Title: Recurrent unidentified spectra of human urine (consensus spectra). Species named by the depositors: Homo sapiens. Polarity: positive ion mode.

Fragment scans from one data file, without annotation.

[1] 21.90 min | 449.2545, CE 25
449.2524 22
422.6611 6
410.1385 5
393.0862 31
337.0242 12
336.8890 6
311.6882 5
267.7390 4
255.2112 100
230.7752 5
199.0838 5
178.2144 6
173.9633 5
147.1178 8
111.0486 5
107.0862 5

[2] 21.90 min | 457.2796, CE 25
457.2777 100
414.1969 7
384.1470 7
367.2634 6
338.3210 7
263.2370 9
240.8206 8
200.1566 7
178.2281 18
150.8860 4
106.9611 6
95.0492 7
90.9513 7
80.9481 9

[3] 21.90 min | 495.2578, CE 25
495.2632 43
489.0982 6
476.3212 7
414.7289 6
413.3582 6
357.0605 8
319.2253 100
319.1900 8
303.1122 45
286.9718 7
285.1018 62
267.0912 31
242.8867 6
241.1115 11
240.8823 7
213.0249 7
199.0222 11
158.9137 6
137.1415 6
128.9998 6
99.1189 6
80.9479 8

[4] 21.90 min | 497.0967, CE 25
433.0806 6
417.0854 17
411.0958 16
407.0643 13
395.0652 7
393.0846 28
381.0847 100
375.0755 6
357.0851 14
339.0735 77
339.0385 7
323.0790 40
322.0866 19
322.0703 16
321.0629 45
321.0275 7
305.0686 6
304.0607 11
293.0682 5
282.2521 6
277.0379 14
170.9590 10

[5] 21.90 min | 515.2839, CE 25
515.2870 23
476.6784 7
460.0432 8
416.1055 6
339.2875 11
339.2511 100
339.1938 11
313.7802 7
264.7554 7
255.2128 7
189.9089 5

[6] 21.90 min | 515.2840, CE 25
515.2827 10
512.9528 2
495.1350 2
494.4439 2
484.9104 3
431.0982 2
394.7215 3
357.2483 3
339.2888 4
339.2514 100
339.1940 3
221.0587 3
181.0694 3
178.2265 7
105.1212 3
103.9209 2
80.9482 2

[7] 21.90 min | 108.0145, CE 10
95.0114 10
86.0063 100
85.0067 31
80.0495 5
77.0011 12

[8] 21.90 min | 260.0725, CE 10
235.0761 2
229.9725 4
219.0996 3
174.9676 41
173.9706 3
162.1345 12
161.1313 100
159.0274 5
155.9731 14
131.0329 5
113.0228 13
85.0284 15
73.0285 5

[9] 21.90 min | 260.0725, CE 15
248.9669 3
229.9726 5
219.1002 2
174.9674 40
173.9706 2
162.1345 7
161.1311 100
155.9728 14
119.0848 3
113.9630 3
85.0282 4

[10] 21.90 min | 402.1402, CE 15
314.1249 54
290.0701 4
226.1095 100
220.0657 2
211.0605 19
208.1395 4
207.1362 5
202.0551 6
161.1312 17
159.0274 14
141.0170 5
131.0328 2
113.0227 5
85.0283 4

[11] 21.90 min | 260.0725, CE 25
215.0499 5
174.9673 38
173.9707 3
162.1347 8
161.1312 100
155.9729 13
132.9572 6
119.0849 5
113.9630 4
113.0227 6
85.0282 14
73.0285 3

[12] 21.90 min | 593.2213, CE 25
469.2221 9
451.2120 12
395.1499 4
317.1040 2
314.1251 12
226.1096 100
220.0659 4
211.0605 18
202.0553 10
161.1312 22
159.0276 11
141.0172 4
131.0330 6
113.0228 7
85.0284 9
57.0702 2

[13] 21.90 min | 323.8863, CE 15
319.1432 42
301.8676 15
301.1328 100
300.9157 9
300.8695 14
283.8927 7
283.8572 10
283.1221 16
283.0630 17
282.9070 29
282.8581 19
278.8521 14
278.0996 15
277.8535 20
260.8410 5
259.8799 5
259.8424 14
215.0362 4
141.0679 4
131.0818 4
123.0550 4
109.9556 4

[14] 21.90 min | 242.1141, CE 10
242.1142 100
224.1040 2
219.8755 1
219.0029 2
218.9841 1
218.9493 1
201.9760 1
201.0374 1
186.0685 2
178.2260 2
168.0579 2
160.9650 1
159.9691 1
114.0664 2

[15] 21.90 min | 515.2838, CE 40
511.1727 4
502.2476 5
471.2392 4
432.8490 4
366.6829 3
357.2498 10
357.1925 4
353.0726 5
339.2873 4
339.2515 100
334.8855 4
249.1643 4
232.9285 8
206.8447 5
186.8860 4
178.2287 7
145.0429 4
132.8473 4
83.0283 5
80.9482 6
67.0144 2

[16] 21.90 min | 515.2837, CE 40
458.7149 6
429.5254 7
399.9040 7
398.3966 7
392.7834 4
383.2079 8
357.2493 19
355.3890 7
339.2515 100
339.0994 7
321.1737 8
321.1543 6
293.0316 6
232.9285 9
222.2463 6
215.1764 5
193.8513 7
136.9872 6
128.1366 7
97.9057 4
80.9481 8
72.9331 4

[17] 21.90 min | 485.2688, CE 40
426.1979 4
342.1746 3
324.1634 7
309.1740 9
291.1640 10
178.2273 3
162.1128 100
160.9737 6
158.9766 4
129.0702 3
103.0391 4
85.0285 4
60.0808 4

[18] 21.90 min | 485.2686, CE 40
426.1951 3
324.1632 8
309.2396 2
309.1747 5
291.1641 4
162.1128 100
103.0391 3
80.9479 3
60.0809 3

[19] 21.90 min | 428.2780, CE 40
428.2778 100
407.3890 5
397.8807 5
369.1714 4
340.2258 5
261.9630 4
204.7930 5
196.1091 4
184.8632 4
162.0226 5
93.0699 4
77.9207 4

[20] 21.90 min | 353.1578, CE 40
353.1579 100
335.8419 5
321.9362 4
318.6886 3
306.9066 6
271.8015 3
267.1208 7
216.9101 6
214.2642 2
207.0533 4
186.7740 3
172.0975 4
151.9717 4
133.1022 3
93.0698 5
93.0372 5
81.0701 5
80.9478 7
71.9431 4
56.9650 4
55.0543 4

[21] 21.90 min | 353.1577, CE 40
353.1577 100
307.8619 3
306.9061 6
270.1623 4
267.1265 4
249.1174 5
105.0703 4
95.0858 9
84.9598 4

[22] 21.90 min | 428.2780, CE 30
428.2779 100
361.8732 1
340.2250 3
304.2603 1
231.8508 1
217.9463 1
217.0490 1
197.0972 1
178.0949 1
141.0009 1
130.0507 1
85.0286 1
82.1050 1
65.9112 1

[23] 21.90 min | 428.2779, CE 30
428.2777 100
385.4399 2
369.0546 1
353.2434 1
340.2254 2
332.2494 1
278.3213 1
262.3014 2
253.0497 2
239.8304 1
208.7731 1
194.9242 1
137.9023 1
136.8608 1
129.0553 1
120.0121 1
94.9258 1
85.0287 1
65.0204 1

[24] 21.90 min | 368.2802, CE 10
368.2799 100
220.9346 1

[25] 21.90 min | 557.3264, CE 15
557.3260 100
380.2798 1
335.2222 2

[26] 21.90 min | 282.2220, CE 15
282.2218 100
133.0860 1
89.0600 1

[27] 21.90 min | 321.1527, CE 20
321.1518 100
303.2318 2
280.9771 2
275.8532 2
274.8544 5
257.8425 3
256.8945 1
256.8440 7
202.0386 3
184.0276 2
173.0783 2
80.9478 2

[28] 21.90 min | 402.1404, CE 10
402.1407 5
314.1248 78
305.1197 3
299.0760 2
290.0708 2
226.1095 100
225.1662 3
224.1625 2
220.0660 3
211.0606 18
208.1398 2
207.1365 6
202.0552 7
162.1344 3
161.1312 20
159.0275 15
141.0171 3
131.0330 3
113.0227 4
85.0283 7

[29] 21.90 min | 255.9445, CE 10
255.9442 8
250.9388 21
239.1490 100
232.9282 84
215.0258 4
215.0078 5
214.9177 49
210.0207 3
192.0102 11
173.9994 2
167.0856 3
133.0861 7
122.0577 3
89.0597 3

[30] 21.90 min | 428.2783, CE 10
428.3579 1
428.2781 100
428.2472 1
428.2095 1
428.1424 1

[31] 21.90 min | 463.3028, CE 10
463.3026 100
459.1354 1
441.1250 1

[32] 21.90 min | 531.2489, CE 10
531.2486 100
337.1483 6
178.2271 1

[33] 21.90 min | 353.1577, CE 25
353.1574 100
267.1206 1

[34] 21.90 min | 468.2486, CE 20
468.2495 100
439.8440 4
344.1731 46
343.1654 54

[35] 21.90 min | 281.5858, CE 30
260.0921 5
219.0660 7
195.0299 3
176.9678 33
174.9675 13
162.1345 18
161.1312 100
157.9734 5
155.9731 5
148.9732 4
141.0172 2
131.0330 2
119.0848 5
115.9634 5
113.9631 2
113.0228 4
105.0694 4
85.0284 9
73.0285 3
57.0703 2

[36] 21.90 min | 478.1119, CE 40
333.0751 5
321.0756 18
315.0646 7
303.0654 26
287.0706 20
279.0656 12
275.0707 42
248.9669 3
241.0401 9
235.0759 3
233.0603 10
215.0500 42
186.9675 7
174.9674 10
168.9571 5
161.1312 100
144.9572 2
132.9574 10
119.0848 4
105.0694 4

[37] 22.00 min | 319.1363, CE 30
319.1362 100
261.1308 29
255.1259 1
254.0336 3
237.9083 2
236.0227 4
210.0437 2
192.0331 2
180.1376 1
165.0909 2
126.0215 3
121.1007 2
119.0846 2
109.1005 1
107.0850 2
95.0849 3
93.0692 2
81.0692 3
69.0694 2
67.0538 2

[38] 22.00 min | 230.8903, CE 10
230.8902 6
220.9061 6
212.1639 2
208.0565 11
208.0059 4
207.9823 79
207.0542 21
204.9776 2
202.8953 4
192.9108 2
190.0459 11
189.9718 100
189.0437 19
173.0787 4
163.0279 3

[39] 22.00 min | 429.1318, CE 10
429.1319 77
389.2294 3
251.1794 3
142.9382 100

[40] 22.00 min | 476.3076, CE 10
476.3076 100
459.2809 82
435.1693 6
328.6648 4
308.3208 5
302.1335 6
300.8119 5
289.9441 5
283.0267 6
279.7907 3
205.0508 5
201.9524 5
134.1587 5
127.9096 6
127.0329 5
100.9444 5
80.1026 5
55.9550 5

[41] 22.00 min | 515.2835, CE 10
515.2829 100
498.4411 2
440.6961 1
424.6829 1
404.6605 1
374.7534 1
367.8445 1
366.2325 2
339.2511 9
254.8316 1
218.8098 1
178.2260 4
176.1924 1
94.0452 1
85.8748 1
57.9247 1
55.9503 1

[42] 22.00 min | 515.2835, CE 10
515.2868 100
475.8424 4
460.3934 4
428.1689 4
354.9475 5
354.9224 4
339.2511 11
321.0004 4
304.2378 5
252.1852 5
193.0632 4
103.8808 4

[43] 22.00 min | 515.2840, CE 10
515.2830 100
474.8360 6
470.8176 2
435.8470 2
428.8089 3
424.8125 3
394.2541 2
387.3675 3
339.2515 10
298.1731 3
279.2326 4
251.9544 3
239.2631 2
224.9042 3
184.9346 2
148.1742 3
125.1641 1
108.9413 2
105.0586 2
84.9390 3
52.0640 2

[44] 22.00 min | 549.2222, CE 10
549.2216 100
511.0827 4
482.5841 4
474.9171 4
440.5021 4
275.8601 4
260.0812 4
256.9307 5
55.9110 2

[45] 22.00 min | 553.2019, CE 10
553.1990 100
539.5817 2
521.0593 2
519.8157 2
519.6568 2
517.1504 2
500.7954 2
464.2335 2
450.1833 2
449.7076 2
391.1807 2
377.1679 3
260.7273 2
214.2317 2
191.0931 2
151.8067 2
144.8473 2
109.0098 2
81.9936 1
52.0338 2

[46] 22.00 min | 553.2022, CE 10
553.1976 100
548.9481 2
464.2357 3
463.2342 2
377.1683 4
339.3195 2
309.9363 1
93.8923 1
55.0321 1
54.0544 1
53.9020 2

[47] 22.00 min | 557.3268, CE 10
557.3270 100
531.4907 6
498.6940 5
476.9084 5
424.2020 6
418.1806 6
349.9814 6
318.7327 5
236.2694 6
230.9293 5
229.2374 5
109.9409 5
91.9664 6

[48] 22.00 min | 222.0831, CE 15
222.0849 100
199.0648 2
199.0394 3
199.0249 2
198.9961 2
198.9779 5
198.0242 4
197.0261 3
194.0924 26
181.0718 4
180.9673 3
176.1522 2
176.0815 2
155.1486 1
115.8971 2
102.0520 2
90.9765 3
65.9226 2

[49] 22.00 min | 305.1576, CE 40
305.1574 100
287.1276 1
231.8858 1
125.9864 1
120.9809 1
102.9705 3
95.0856 1
84.9600 14
81.0699 1
56.9649 1

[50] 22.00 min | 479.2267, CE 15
479.2264 100
456.1213 4
390.6654 3
342.8194 3
318.2763 3
303.2317 5
245.9538 2
244.0870 3
180.1795 2
178.2001 3
171.1788 2
168.9417 3
151.9105 3
96.9485 2
81.0883 3

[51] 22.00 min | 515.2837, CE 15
515.2838 100
502.7304 4
481.1990 3
474.8334 3
394.0884 3
339.2513 64
295.8912 3
215.2401 2
190.9031 3
184.1704 4
151.8906 2
101.1050 2

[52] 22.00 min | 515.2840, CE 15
515.2824 100
507.9973 3
500.3911 2
469.7894 2
429.1072 2
425.1676 3
422.8905 2
411.2203 2
357.2514 2
350.7709 2
339.2513 69
339.1933 3
339.0619 2
310.7445 2
296.7566 2
235.2184 3
219.1845 3
178.2277 9
50.0713 2

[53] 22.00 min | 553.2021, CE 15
553.1978 100
530.6000 2
464.2361 5
446.7745 2
401.9456 2
377.1704 17
353.1420 2
338.7619 2
334.7313 2
262.7523 2
227.9280 2
186.8977 2
124.9978 2
122.0782 2
121.1450 1
85.1139 2
75.0238 2

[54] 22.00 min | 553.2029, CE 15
553.1981 100
535.7434 2
523.3214 2
499.1538 2
464.9271 2
464.2320 8
463.2310 3
460.7707 2
451.3939 2
398.8902 2
377.1704 14
325.7115 1
299.9463 2
217.9234 2
179.1827 1
171.9984 3
115.0319 2
80.0115 2
61.0605 1
58.9651 2

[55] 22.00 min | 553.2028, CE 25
553.1996 58
507.1951 2
464.2356 2
395.2085 5
377.1700 100
288.2047 2
221.0031 6
178.2252 4

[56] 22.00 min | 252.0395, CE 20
252.0394 56
230.0702 10
229.0358 22
229.0152 13
228.9244 20
228.9123 7
224.0919 94
211.0254 25
210.9931 11
207.0541 97
201.0201 6
196.0609 22
189.0436 100
167.0033 8
163.0281 29
155.9746 6
145.0170 6
137.9638 10
122.0579 46
119.0019 5
104.1069 9
80.9480 8

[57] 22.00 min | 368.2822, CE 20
368.2803 100
322.1259 6
309.2055 3
287.9034 3
237.9254 3
220.9346 11
207.1745 3
195.1000 3
178.2260 8
138.8315 2
92.1096 2
90.9767 9
85.0285 9
55.9157 1

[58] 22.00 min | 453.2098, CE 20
453.2097 100
411.1005 3
382.0116 4
359.9632 4
283.8903 2
282.9053 4
272.2064 4
259.1003 5
245.1893 4
244.0886 3
227.2127 4
222.2406 4
210.1856 8
179.9199 3
165.9699 2
135.1440 3
132.1009 2
123.9762 4
54.0826 2

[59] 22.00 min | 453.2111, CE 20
453.2099 100
430.1358 2
282.9048 2
227.2119 2
212.7809 2
200.1830 2
173.0070 2
158.1097 2
145.1313 2
138.1195 2
124.9441 2
53.0469 2

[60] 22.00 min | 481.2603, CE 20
481.2632 100
458.0109 3
413.0270 5
384.2517 4
374.2224 3
341.3848 3
317.1668 3
316.9974 3
225.2664 2
188.1177 3
178.2266 5
169.1606 3
141.0868 3
139.9125 2
127.1396 3
114.8600 2
61.9711 2
